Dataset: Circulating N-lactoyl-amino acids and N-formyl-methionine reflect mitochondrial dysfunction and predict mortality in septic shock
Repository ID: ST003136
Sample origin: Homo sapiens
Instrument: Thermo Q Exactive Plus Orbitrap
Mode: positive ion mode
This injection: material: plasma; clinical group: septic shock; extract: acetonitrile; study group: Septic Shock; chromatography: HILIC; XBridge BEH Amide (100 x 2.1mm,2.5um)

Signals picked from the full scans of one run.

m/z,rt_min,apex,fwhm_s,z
274.201,2.38,6.9e4,22,-
516.305,2.38,6.7e4,19,-
224.066,2.38,6.6e4,10,-
176.070,2.38,6.6e4,14,-
495.222,2.38,5.9e4,37,-
269.059,2.40,1.0e6,18,1
313.085,2.40,4.3e5,16,1
412.305,2.40,1.5e5,29,1
500.275,2.40,1.0e5,24,-
524.274,2.40,9.3e4,19,-
504.308,2.40,8.3e4,24,-
251.048,2.40,7.8e4,19,-
162.055,2.40,7.4e4,17,-
333.051,2.42,4.1e5,10,1
230.085,2.42,3.0e5,11,1
251.077,2.42,2.3e5,10,-
194.081,2.42,2.1e5,16,-
367.136,2.42,1.4e5,22,-
148.097,2.42,9.3e4,10,-
168.113,2.42,8.0e4,12,-
157.097,2.42,7.5e4,11,-
371.138,2.42,6.1e4,9,-
135.044,2.44,9.5e5,31,1
270.043,2.44,4.2e5,21,1
210.076,2.44,3.4e5,29,1
335.067,2.44,2.9e5,10,1
112.051,2.44,2.3e5,9,-
95.024,2.44,2.3e5,7,-
129.066,2.44,1.5e5,10,-
131.049,2.44,1.2e5,23,-
271.154,2.44,1.1e5,11,-
104.992,2.44,8.9e4,34,-
238.107,2.44,8.8e4,21,-
349.025,2.44,7.6e4,11,-
243.123,2.44,7.1e4,13,-
147.076,2.44,6.7e4,10,-
240.024,2.44,6.6e4,10,-
206.081,2.44,6.6e4,23,-
451.193,2.44,6.5e4,13,-
145.097,2.46,5.3e5,10,-
